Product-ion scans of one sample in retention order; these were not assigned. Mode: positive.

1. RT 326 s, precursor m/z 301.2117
#Ion m/z	relative abundance
84.0876	0.04
126.0959	0.03
138.1264	0.06
145.1181	0.03
150.1400	0.04
153.1424	0.06
211.0922	0.02
240.2310	0.03
258.2519	0.13
259.2603	0.02
275.2500	0.03
282.1334	0.02
285.2242	0.03
299.1169	0.03
301.2126	1.00

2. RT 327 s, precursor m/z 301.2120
#Ion m/z	relative abundance
83.0815	0.09
85.0996	0.08
96.0883	0.11
110.1042	0.16
163.0614	0.06
209.1170	0.12
240.2383	0.06
262.1551	0.10
278.8665	0.06
283.1710	0.10
299.1815	0.23
301.2124	1.00

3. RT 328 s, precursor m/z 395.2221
#Ion m/z	relative abundance
152.9987	0.11
155.0118	0.10
158.9948	0.15
174.9933	0.19
177.0023	0.12
189.0182	0.13
190.0065	0.11
191.0203	0.20
195.0507	0.13
199.0248	0.12
199.0650	0.11
203.0175	0.12
209.0860	0.22
211.0799	0.19
213.0196	0.17
261.0776	0.11
261.8909	0.11
279.1121	0.10
283.1194	0.15
313.1668	1.00
315.1729	0.29
331.1759	0.56
332.1825	0.20
333.1657	0.18
349.1895	0.66
350.1804	0.14
350.2102	0.18
351.1802	0.31
353.2803	0.13
356.1963	0.11
362.3125	0.15
367.1975	0.67
368.1990	0.32
369.1962	0.17
370.7681	0.12
372.2025	0.52

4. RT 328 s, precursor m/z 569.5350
#Ion m/z	relative abundance
95.0787	0.04
124.0852	0.03
131.0916	0.03
184.8881	0.04
186.1244	0.04
198.9793	0.02
201.8615	0.03
225.0402	0.03
281.2951	0.03
282.2751	0.03
283.2788	0.08
285.2199	0.02
286.8104	0.03
293.2572	0.02
299.3048	0.03
352.8428	0.03
377.1230	0.03
394.1015	0.03
397.1995	0.03
439.2304	0.03
448.2188	0.03
467.1350	0.03
483.1138	0.03
483.1570	0.03
525.3076	0.05
526.4367	0.03
535.7617	0.03
550.4346	0.03
551.5061	0.03
552.5312	0.09
566.5809	0.05
567.3059	0.03
567.3856	0.03
567.4286	0.03
567.4597	0.05
569.5324	1.00

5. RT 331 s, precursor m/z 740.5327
#Ion m/z	relative abundance
121.0987	0.04
145.1109	0.04
184.0787	0.11
185.0769	0.05
299.1531	0.04
313.2749	0.30
314.2701	0.07
337.2762	0.05
382.7545	0.04
538.6036	0.04
597.4824	0.05
599.5039	1.00
600.5114	0.42
601.5133	0.09
604.5094	0.05
684.4985	0.05
691.4925	0.05
738.5521	0.08
740.5255	0.20

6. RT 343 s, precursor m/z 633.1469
#Ion m/z	relative abundance
176.9748	0.04
208.0354	0.03
223.0676	0.04
225.0431	0.04
226.9544	0.05
245.1720	0.03
267.0024	0.03
285.1248	0.05
298.8778	0.03
299.0785	0.07
300.0645	0.03
303.1772	0.04
304.8964	0.03
314.8080	0.04
355.0683	0.03
356.0589	0.05
357.0620	0.08
358.3722	0.03
359.0692	0.06
372.1108	0.08
373.1049	0.12
373.1700	0.03
374.0731	0.03
375.0847	0.03
385.6831	0.03
437.1725	0.03
445.0999	0.03
471.3385	0.05
501.1062	0.03
555.9504	0.03
588.1750	0.06
609.3566	0.03
611.1501	0.04
630.3492	0.04
631.4680	0.05
633.1480	1.00

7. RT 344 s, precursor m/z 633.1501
#Ion m/z	relative abundance
139.0387	0.03
167.0642	0.04
168.0558	0.03
207.0357	0.03
223.0607	0.05
226.0687	0.02
276.0617	0.03
283.2597	0.03
284.8181	0.03
299.0701	0.05
300.0584	0.03
310.1880	0.03
321.2405	0.03
331.1045	0.03
343.1058	0.04
344.0108	0.02
344.0865	0.03
355.0692	0.03
356.0565	0.03
357.0659	0.16
371.1009	0.21
372.0984	0.05
373.1033	0.17
374.0984	0.07
375.1054	0.04
375.4440	0.04
406.7043	0.03
431.0809	0.03
434.0990	0.03
446.9412	0.03
447.1217	0.04
449.2919	0.03
630.2476	0.07
630.4518	0.03
631.4911	0.04
633.1524	1.00

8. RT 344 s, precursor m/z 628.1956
#Ion m/z	relative abundance
150.1026	0.07
162.9106	0.06
208.0352	0.10
223.0653	0.56
224.0687	0.13
225.0441	0.15
266.9986	0.19
281.0520	0.13
285.0120	0.10
286.0094	0.07
286.2631	0.08
297.0883	0.19
298.3697	0.08
299.0627	0.26
300.0644	0.11
331.1063	0.12
343.2287	0.09
355.0662	0.48
356.0670	0.22
357.0645	0.17
359.0251	0.08
359.0668	0.07
371.1064	1.00
372.1048	0.26
381.2050	0.07
383.3086	0.06
429.0865	0.17
438.8784	0.07
441.1690	0.06
445.1266	0.17
446.1240	0.09
469.8787	0.08
580.4589	0.06
593.2982	0.06
624.2938	0.07
625.3142	0.11

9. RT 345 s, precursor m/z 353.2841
#Ion m/z	relative abundance
83.0826	0.05
111.1183	0.05
123.9901	0.04
129.0775	0.06
131.0847	0.07
148.0884	0.06
150.0712	0.05
155.1416	0.03
287.1228	0.06
291.2502	0.06
294.1790	0.03
301.2844	0.06
301.9612	0.05
310.0867	0.04
314.2918	0.05
329.2874	0.07
331.2987	0.21
331.9165	0.04
349.3079	0.04
351.0880	0.11
351.1648	0.04
351.2083	0.09
351.3217	0.04
353.2856	1.00

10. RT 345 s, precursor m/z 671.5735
#Ion m/z	relative abundance
85.0906	0.03
135.1169	0.03
148.1189	0.03
153.0482	0.03
175.1504	0.03
191.1193	0.04
214.1313	0.03
245.1378	0.04
301.2133	0.09
302.2166	0.03
303.2303	0.20
304.2361	0.04
321.2400	0.03
343.2357	0.03
357.2066	0.03
369.3630	0.04
373.0979	0.09
388.2430	0.03
394.3792	0.03
501.1862	0.03
530.1707	0.03
541.3917	0.03
627.2400	0.04
627.4230	0.04
628.2191	0.02
629.2000	0.03
632.1854	0.03
634.1640	0.03
639.4519	0.03
646.5871	0.02
653.2318	0.03
668.3224	0.03
668.4086	0.03
668.4724	0.03
669.5506	0.28
671.5732	1.00

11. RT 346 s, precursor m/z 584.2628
#Ion m/z	relative abundance
286.1311	0.15
297.1232	0.06
299.1393	1.00
300.1430	0.18
584.2635	0.31

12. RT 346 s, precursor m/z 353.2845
#Ion m/z	relative abundance
101.0382	0.03
129.0690	0.04
165.1236	0.05
211.0572	0.02
233.9758	0.03
237.2930	0.04
249.2411	0.04
251.1290	0.04
290.1024	0.04
331.3132	0.12
349.3146	0.02
351.1527	0.04
351.2417	0.02
353.2838	1.00

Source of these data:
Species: Homo sapiens
Mass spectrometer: maXis
Study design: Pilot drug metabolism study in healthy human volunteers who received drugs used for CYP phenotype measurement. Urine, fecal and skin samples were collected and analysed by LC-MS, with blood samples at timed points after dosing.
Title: DrugMetabolism
MassIVE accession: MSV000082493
